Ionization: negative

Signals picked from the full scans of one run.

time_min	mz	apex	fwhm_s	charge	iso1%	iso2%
5.02	84.046	4.1e4	33	-	-	-
5.05	171.078	2.2e5	23	-	-	-
5.05	204.052	7.6e4	51	-	-	-
5.05	129.014	6.6e4	9	-	-	-
5.05	142.051	5.5e4	50	-	-	-
5.05	199.025	4.8e4	27	-	-	-
5.07	137.941	6.4e4	79	-	-	-
5.07	129.024	5.9e4	8	-	-	-
5.07	191.011	5.7e4	15	-	-	-
5.07	76.012	5.1e4	27	-	-	-
5.07	409.103	4.4e4	17	-	-	-
5.07	319.068	4.3e4	21	-	-	-
5.07	794.151	4.2e4	29	-	-	-
5.07	304.073	4.1e4	5	-	-	-
5.07	103.040	4.1e4	18	-	-	-
5.09	576.077	4.3e4	50	-	-	-
5.10	146.046	2.8e5	67	-	-	-
5.10	191.028	6.0e4	29	-	-	-
5.11	319.049	2.4e5	23	-	-	-
5.11	294.994	2.2e5	92	-	-	-
5.11	347.043	1.3e5	17	1	15	-
5.11	318.052	4.4e4	20	-	-	-
5.12	144.031	5.6e5	85	1	7	-
5.12	259.031	3.7e5	51	-	-	-
5.12	333.028	5.6e4	12	-	-	-
5.12	143.072	5.3e4	73	-	-	-
5.12	157.051	4.1e4	32	-	-	-
5.15	129.059	4.5e4	17	-	-	-
5.15	188.021	4.4e4	21	-	-	-
5.15	134.046	3.9e4	12	-	-	-
5.17	128.997	5.3e4	45	-	-	-
5.17	171.067	4.8e4	17	-	-	-
5.17	877.227	4.2e4	15	-	-	-
5.20	291.053	2.2e5	20	-	-	-
5.20	236.005	1.3e5	15	-	-	-
5.20	422.099	9.3e4	33	-	-	-
5.20	883.166	6.2e4	20	-	-	-
5.20	129.024	6.1e4	6	-	-	-
5.20	290.057	5.8e4	20	-	-	-
5.22	112.988	2.3e5	21	-	-	-
5.22	191.011	6.4e4	8	-	-	-
5.22	160.025	4.7e4	38	-	-	-
5.25	136.101	1.2e5	57	-	-	-
5.27	129.015	6.8e4	23	-	-	-
5.30	122.025	4.0e4	26	-	-	-
5.32	343.053	8.2e4	36	-	-	-
5.32	101.025	5.6e5	15	1	5	-
5.35	103.999	4.9e4	33	-	-	-
5.37	407.065	1.4e5	5	-	-	-
5.37	236.005	1.3e5	3	-	-	-
5.37	172.958	9.2e4	6	-	-	-
5.37	361.023	8.7e4	37	-	-	-
5.37	318.065	8.3e4	41	-	-	-
5.37	376.070	7.7e4	9	-	-	-
5.37	129.024	7.4e4	12	-	-	-
5.37	275.058	7.2e4	4	-	-	-
5.37	100.986	6.4e4	67	-	-	-
5.37	350.043	4.4e4	17	-	-	-
5.37	374.055	4.0e4	42	-	-	-
5.40	128.980	5.9e4	23	-	-	-
5.42	220.179	4.8e4	9	-	-	-
5.45	191.011	8.7e4	24	-	-	-
5.45	134.047	4.9e4	8	-	-	-
5.45	190.950	4.3e4	23	-	-	-
5.47	101.036	6.4e4	36	-	-	-
5.47	174.041	4.6e4	65	-	-	-
5.47	125.036	4.1e4	12	-	-	-
5.50	83.014	5.0e5	75	-	-	-
5.50	244.047	8.2e4	23	-	-	-
5.52	259.533	1.3e5	41	-	-	-
5.52	96.009	4.5e4	27	-	-	-
5.55	145.010	5.9e4	15	-	-	-
5.57	187.025	5.0e5	30	-	-	-
5.57	128.981	6.2e4	8	-	-	-
5.57	190.952	4.5e4	8	-	-	-
5.60	102.020	5.7e5	14	-	-	-
5.60	129.015	9.7e4	12	-	-	-
5.60	433.080	7.0e4	31	1	16	-
5.60	260.029	4.1e4	6	-	-	-
5.62	109.041	5.1e4	12	-	-	-
5.65	141.019	9.3e4	7	-	-	-
5.65	391.054	6.5e4	24	-	-	-
5.65	188.029	5.2e4	19	-	-	-
5.67	461.075	1.2e5	27	-	-	-
5.67	378.037	8.0e4	43	-	-	-
5.67	123.902	7.9e4	41	-	-	-
5.67	191.027	6.9e4	6	-	-	-
5.67	260.047	4.0e4	4	-	-	-
5.70	191.011	1.4e5	12	-	-	-
5.70	191.089	7.5e4	13	-	-	-
5.70	134.046	5.1e4	13	-	-	-
5.70	162.013	4.8e4	10	-	-	-
5.72	261.062	2.2e5	33	-	-	-
5.72	171.030	1.0e5	31	-	-	-
5.72	206.067	5.5e4	22	-	-	-
5.72	313.018	5.0e4	33	-	-	-
5.75	129.014	1.3e5	9	-	-	-
5.75	199.013	7.7e4	51	-	-	-
5.77	391.054	6.5e4	9	-	-	-
5.77	352.090	4.2e4	4	-	-	-
5.77	82.030	4.1e4	22	-	-	-
5.79	305.052	6.8e4	37	-	-	-
5.79	292.032	5.9e4	30	-	-	-
5.79	397.063	5.0e4	18	-	-	-
5.80	411.042	2.3e5	35	-	-	-
5.80	141.019	2.1e5	10	-	-	-
5.80	129.024	1.9e5	9	-	-	-
5.80	159.030	1.8e5	28	-	-	-
5.80	128.981	1.7e5	25	-	-	-
5.80	156.031	1.3e5	45	-	-	-
5.80	320.068	1.2e5	11	-	-	-
5.80	322.068	8.0e4	13	-	-	-
5.80	238.979	5.6e4	6	-	-	-
5.80	341.014	4.8e4	18	-	-	-
5.80	318.052	4.1e4	6	-	-	-
5.82	256.047	1.6e5	49	-	-	-
5.82	354.961	6.8e4	18	-	-	-
5.82	179.020	5.6e4	9	-	-	-
5.82	403.034	5.0e4	34	-	-	-
5.82	157.051	4.6e4	21	-	-	-
5.82	380.037	4.5e4	4	-	-	-
5.82	352.025	4.2e4	22	-	-	-
5.84	417.030	1.1e5	52	-	-	-
5.85	129.059	1.4e5	10	-	-	-
5.87	222.034	3.7e5	31	-	-	-
5.87	191.011	2.3e5	13	-	-	-
5.87	154.015	1.0e5	87	-	-	-
5.87	126.020	1.0e5	18	-	-	-
5.87	201.041	8.2e4	6	-	-	-
5.87	234.987	5.9e4	4	-	-	-
5.87	402.109	5.5e4	25	-	-	-
5.87	351.057	4.1e4	19	-	-	-
5.89	321.064	3.5e5	35	-	-	-
5.89	275.041	1.4e5	21	-	-	-
5.89	251.018	7.3e4	34	-	-	-
5.89	247.064	3.9e4	19	-	-	-
5.89	390.050	5.5e5	58	1	19	-
5.89	381.032	5.3e5	21	1	17	-
5.89	395.048	4.8e5	25	-	-	-
5.89	427.055	4.6e5	3	-	-	-
5.89	425.004	3.8e5	3	-	-	-
5.89	200.021	3.6e5	43	-	-	-
5.89	395.065	3.2e5	15	1	14	-
5.89	431.069	3.1e5	19	-	-	-
5.89	289.038	2.8e5	18	1	23	-
5.89	218.031	2.7e5	33	-	-	-
5.89	423.060	2.3e5	8	-	-	-
5.89	217.016	2.0e5	39	-	-	-
5.89	293.052	1.8e5	40	-	-	-
5.89	426.071	1.7e5	4	-	-	-
5.89	389.053	1.5e5	42	-	-	-
5.89	412.074	1.2e5	18	1	20	-
5.89	407.028	1.1e5	34	-	-	-
5.89	303.036	9.9e4	18	-	-	-
5.89	422.060	9.2e4	25	-	-	-
5.89	113.025	8.7e4	51	-	-	-
5.89	235.027	8.4e4	13	-	-	-
5.89	443.014	8.1e4	4	-	-	-
5.89	288.042	8.1e4	4	-	-	-
5.89	209.067	8.0e4	101	-	-	-
5.89	375.038	7.8e4	4	-	-	-
5.89	87.045	7.3e4	81	-	-	-
5.89	441.016	5.3e4	9	-	-	-
5.89	84.017	5.0e4	7	-	-	-
5.89	441.071	5.0e4	4	-	-	-
5.89	363.057	4.9e4	6	-	-	-
5.89	601.071	4.8e4	7	-	-	-
5.89	250.987	4.8e4	7	-	-	-
5.89	259.010	4.7e4	4	-	-	-
5.89	571.026	4.3e4	3	-	-	-
5.89	275.058	4.0e4	7	-	-	-
5.89	483.100	4.0e4	7	-	-	-
5.91	366.040	2.7e5	21	-	-	-
5.91	406.032	4.2e4	24	-	-	-
5.92	216.015	3.4e5	51	-	-	-
5.92	158.994	2.4e5	34	-	-	-
5.92	100.004	2.2e5	43	-	-	-
5.92	113.991	1.9e5	31	-	-	-
5.92	208.986	1.6e5	40	-	-	-
5.92	162.041	1.0e5	30	-	-	-
5.92	469.011	9.8e4	25	-	-	-
5.92	565.051	8.9e4	15	-	-	-
5.92	336.034	7.8e4	15	-	-	-
5.92	174.017	6.2e4	7	-	-	-
5.92	204.086	5.2e4	6	-	-	-
5.92	130.993	4.9e4	7	-	-	-
5.92	443.027	4.5e4	4	-	-	-
5.92	388.022	4.5e4	6	-	-	-
5.92	333.011	4.3e4	6	-	-	-
5.92	216.020	4.3e4	6	-	-	-
5.92	417.060	4.2e4	21	-	-	-
5.92	99.012	4.0e4	12	-	-	-
5.94	373.023	4.5e5	35	1	15	-
5.94	392.048	4.0e5	33	-	-	-
5.94	112.012	3.2e5	39	-	-	-
5.94	351.022	2.9e5	28	-	-	-
5.94	348.063	2.6e5	21	-	-	-
5.94	393.038	2.1e5	23	-	-	-
5.94	369.008	2.0e5	32	-	-	-
5.94	418.044	2.0e5	23	-	-	-
5.94	381.080	1.6e5	19	-	-	-
5.94	287.005	1.4e5	25	-	-	-
5.94	400.034	1.3e5	21	-	-	-
5.94	350.063	1.3e5	23	-	-	-
5.94	384.098	1.1e5	7	-	-	-
5.94	130.999	1.0e5	42	-	-	-
5.94	392.073	8.5e4	27	-	-	-
5.94	555.067	8.5e4	21	-	-	-
5.94	461.025	8.2e4	14	-	-	-
5.94	394.068	8.0e4	15	-	-	-
5.94	372.039	7.2e4	13	-	-	-
5.94	404.065	7.1e4	10	-	-	-
5.94	325.019	6.8e4	21	-	-	-
5.94	512.090	6.3e4	21	-	-	-
5.94	217.036	6.2e4	7	-	-	-
5.94	343.029	6.1e4	42	-	-	-
5.94	436.043	5.9e4	18	-	-	-
5.94	142.051	5.5e4	10	-	-	-
5.94	398.058	5.3e4	10	-	-	-
5.94	281.028	5.2e4	39	-	-	-
5.94	157.051	5.1e4	10	-	-	-
5.94	231.051	5.0e4	4	-	-	-
5.94	417.048	4.9e4	18	-	-	-
5.94	407.100	4.6e4	4	-	-	-
5.94	318.019	4.3e4	7	-	-	-
5.94	621.077	4.1e4	4	-	-	-
5.96	437.039	9.9e4	27	-	-	-
5.96	432.072	5.1e4	18	-	-	-
5.96	366.058	4.4e4	28	-	-	-
5.97	599.021	4.2e5	4	1	24	-
5.97	427.055	3.5e5	3	1	12	-
5.97	124.988	3.1e5	31	-	-	-
5.97	118.015	2.4e5	33	-	-	-
5.97	407.064	2.0e5	12	-	-	-
5.97	425.004	1.5e5	6	-	-	-
5.97	583.061	1.5e5	14	-	-	-
5.97	426.059	1.1e5	4	-	-	-
5.97	345.084	4.0e4	4	-	-	-
5.99	103.004	5.9e5	18	-	-	-
5.99	141.020	2.6e5	9	-	-	-
5.99	219.015	2.4e5	48	-	-	-
5.99	116.983	2.1e5	24	-	-	-
5.99	94.030	1.3e5	16	-	-	-
5.99	118.999	1.1e5	43	-	-	-
5.99	152.036	9.4e4	84	-	-	-
5.99	131.026	7.4e4	9	-	-	-
5.99	223.035	7.0e4	15	-	-	-
5.99	112.004	6.6e4	36	-	-	-
5.99	272.944	6.1e4	6	-	-	-
5.99	338.973	6.0e4	7	-	-	-
5.99	210.983	5.1e4	9	-	-	-
5.99	277.057	4.5e4	10	-	-	-
5.99	539.053	4.3e4	16	-	-	-
5.99	439.092	4.0e4	7	-	-	-
5.99	143.045	3.9e4	6	-	-	-
6.01	419.069	3.2e5	21	-	-	-
6.01	382.064	2.9e5	22	-	-	-
6.01	281.016	2.4e5	28	-	-	-
6.01	317.016	2.2e5	44	-	-	-
6.01	415.063	2.2e5	22	1	27	-
6.01	319.032	1.7e5	40	-	-	-
6.01	357.057	1.5e5	54	-	-	-
6.01	237.026	1.4e5	25	-	-	-
6.01	429.053	1.2e5	25	-	-	-
6.01	372.027	1.1e5	29	-	-	-
6.01	308.987	9.6e4	25	1	9	-
6.01	400.074	5.2e4	32	-	-	-
6.02	321.047	4.0e5	28	1	16	-
6.02	148.044	2.7e5	28	-	-	-
6.02	295.031	1.7e5	18	-	-	-
6.02	129.058	1.6e5	7	-	-	-
6.02	220.047	1.3e5	72	-	-	-
6.02	129.030	1.3e5	18	-	-	-
6.02	207.015	1.2e5	31	-	-	-
6.02	353.037	1.1e5	20	1	13	-
6.02	399.043	1.0e5	27	1	29	-
6.02	410.059	9.0e4	15	-	-	-
6.02	273.026	8.9e4	12	-	-	-
6.02	335.027	7.5e4	19	-	-	-
6.02	166.044	7.4e4	36	-	-	-
6.02	255.013	6.9e4	38	-	-	-
6.02	367.070	6.5e4	13	-	-	-
6.02	390.983	6.1e4	6	-	-	-
6.02	346.043	6.1e4	18	-	-	-
6.02	163.080	5.2e4	7	-	-	-
6.02	101.013	4.8e4	6	-	-	-
6.02	386.035	4.7e4	7	-	-	-
6.02	270.946	4.6e4	4	-	-	-
6.02	305.033	4.5e4	6	-	-	-
6.02	435.959	4.5e4	17	-	-	-
6.02	429.153	3.9e4	9	-	-	-
6.04	203.083	3.8e5	27	-	-	-
6.04	100.012	3.1e5	37	-	-	-
6.04	557.065	1.2e5	18	1	38	-
6.04	313.005	9.3e4	29	-	-	-
6.04	487.021	9.0e4	27	-	-	-
6.04	145.003	8.4e4	33	-	-	-
6.04	396.051	7.5e4	25	-	-	-
6.04	88.012	7.3e4	22	-	-	-
6.04	420.072	7.2e4	12	-	-	-
6.04	161.046	6.5e4	7	-	-	-
6.04	367.042	6.3e4	19	-	-	-
6.04	238.073	5.9e4	14	-	-	-
6.04	575.076	4.8e4	7	-	-	-
6.04	188.021	4.6e4	9	-	-	-
6.04	419.048	4.0e4	10	-	-	-
6.07	214.120	9.4e4	25	-	-	-
6.07	163.032	7.8e4	12	-	-	-
6.07	291.036	7.1e4	32	-	-	-
6.07	247.046	6.8e4	4	-	-	-
6.07	245.031	6.4e4	27	-	-	-
6.07	537.054	4.2e4	27	-	-	-
6.09	250.057	1.3e5	15	-	-	-
6.09	387.019	1.0e5	38	-	-	-
6.09	383.068	9.3e4	7	-	-	-
6.09	103.023	9.1e4	30	-	-	-
6.09	172.949	7.0e4	24	-	-	-
6.09	194.991	4.7e4	19	-	-	-
6.09	234.043	4.6e4	3	-	-	-
6.09	98.983	4.3e4	13	-	-	-
6.09	142.953	3.9e4	12	-	-	-
6.12	154.058	5.0e5	27	-	-	-
6.12	201.088	2.5e5	19	-	-	-
6.12	191.029	1.6e5	10	-	-	-
6.12	190.951	1.1e5	40	-	-	-
6.12	391.054	9.0e4	7	-	-	-
6.12	87.045	6.4e4	39	-	-	-
6.12	226.013	6.3e4	28	-	-	-
6.12	162.970	5.8e4	21	-	-	-
6.12	459.026	4.8e4	44	-	-	-
6.14	373.063	2.7e5	36	1	18	-
6.14	72.993	2.0e5	35	-	-	-
6.14	191.011	1.8e5	10	-	-	-
6.14	210.034	1.5e5	43	-	-	-
6.14	338.046	1.0e5	17	-	-	-
6.14	163.018	9.7e4	12	-	-	-
6.14	405.030	9.6e4	24	-	-	-
6.14	163.032	8.5e4	9	-	-	-
6.14	359.024	6.9e4	49	-	-	-
6.14	102.028	5.0e4	53	-	-	-
6.14	250.145	4.1e4	4	-	-	-
6.17	129.058	1.0e5	24	-	-	-
6.17	160.062	9.4e4	87	-	-	-
6.17	100.986	5.4e4	15	-	-	-
6.19	391.053	4.5e4	4	-	-	-
6.19	189.041	6.1e4	13	-	-	-
6.22	109.041	5.5e4	10	-	-	-
6.24	191.029	1.6e5	9	-	-	-
6.24	371.048	1.2e5	25	-	-	-
6.24	86.025	7.7e4	39	-	-	-
6.24	101.061	6.4e4	59	-	-	-
6.24	171.030	6.1e4	16	-	-	-
6.24	293.069	5.8e4	14	-	-	-
6.24	232.047	5.5e4	16	-	-	-
6.24	211.035	4.4e4	7	-	-	-
6.24	190.008	4.2e4	6	-	-	-
6.27	163.018	1.1e5	12	-	-	-
6.29	683.115	4.5e4	26	-	-	-
6.29	76.970	4.3e4	6	-	-	-
6.31	599.021	5.8e4	3	-	-	-
6.32	162.971	6.4e4	9	-	-	-
6.32	154.088	5.2e4	47	-	-	-
6.34	423.040	6.1e4	29	-	-	-
6.34	218.104	5.5e4	9	-	-	-
6.37	397.009	8.6e4	40	1	9	-
6.37	290.057	6.5e4	32	-	-	-
6.37	163.080	5.8e4	21	-	-	-
6.39	163.018	1.1e5	27	-	-	-
6.39	266.999	6.1e4	74	-	-	-
6.39	206.067	5.6e4	59	-	-	-
6.39	191.092	5.0e4	6	-	-	-
6.39	377.035	4.9e4	37	-	-	-
6.39	233.019	4.6e4	6	-	-	-
6.42	128.981	7.1e4	24	-	-	-
6.42	223.035	4.8e4	8	-	-	-
6.44	367.053	5.4e5	30	1	13	-
6.44	408.060	5.3e5	25	-	-	-
6.44	362.054	4.1e5	69	-	-	-
6.44	261.043	3.3e5	28	1	14	-
6.44	379.034	3.2e5	76	-	-	-
6.44	380.053	2.7e5	35	-	-	-
6.44	351.039	2.6e5	43	1	17	-
6.44	291.053	1.9e5	44	1	16	-
6.44	426.071	1.4e5	12	1	15	-
6.44	361.058	1.3e5	42	-	-	-
6.44	375.038	1.3e5	3	-	-	-
6.44	302.052	1.1e5	3	-	-	-
6.44	406.044	1.0e5	26	-	-	-
6.44	260.046	1.0e5	12	-	-	-
6.44	347.043	9.7e4	3	-	-	-
6.44	163.032	9.5e4	6	-	-	-
6.44	172.958	9.2e4	8	-	-	-
6.44	123.902	8.5e4	74	-	-	-
6.44	426.057	8.3e4	3	-	-	-
6.44	397.044	7.7e4	7	-	-	-
6.44	288.042	7.1e4	4	-	-	-
6.44	274.057	6.7e4	8	-	-	-
6.44	394.053	6.4e4	24	-	-	-
6.44	391.054	6.1e4	23	-	-	-
6.44	305.033	5.2e4	10	-	-	-
